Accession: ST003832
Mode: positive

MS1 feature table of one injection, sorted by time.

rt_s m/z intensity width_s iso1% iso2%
630 449.337 4.8e4 142 - -
630 270.982 4.4e4 24 - -
631 204.134 7.0e4 24 - -
633 232.140 2.0e5 18 - -
633 365.068 1.2e5 30 - -
633 337.087 6.9e4 18 - -
633 164.128 6.2e4 66 - -
633 268.103 6.1e4 53 - -
633 273.071 4.9e4 15 - -
633 156.987 4.5e4 27 - -
634 262.103 1.3e5 29 - -
634 204.050 5.8e4 15 - -
634 70.065 5.1e4 33 - -
634 414.076 4.6e4 15 - -
634 492.008 4.2e4 17 - -
634 142.027 4.0e4 18 - -
634 243.058 3.7e4 9 - -
636 146.165 2.4e5 27 - -
636 209.003 7.9e4 14 - -
636 92.071 3.8e4 36 - -
637 221.077 1.9e5 18 - -
637 129.139 6.7e4 23 - -
637 868.137 6.4e4 12 - -
637 221.003 6.0e4 26 - -
639 285.105 4.3e4 9 - -
639 156.991 4.1e4 45 - -
640 131.047 3.5e5 15 - -
640 157.080 4.8e4 30 - -
640 164.085 4.6e4 57 - -
642 290.145 3.0e5 12 9 -
642 70.065 8.5e4 12 - -
642 319.160 8.1e4 12 - -
642 264.121 5.8e4 12 - -
642 263.109 5.4e4 14 - -
642 184.141 5.2e4 14 - -
642 379.071 4.6e4 14 - -
642 270.069 4.4e4 14 - -
642 371.069 4.4e4 15 - -
642 199.108 4.1e4 18 - -
642 319.063 4.0e4 20 - -
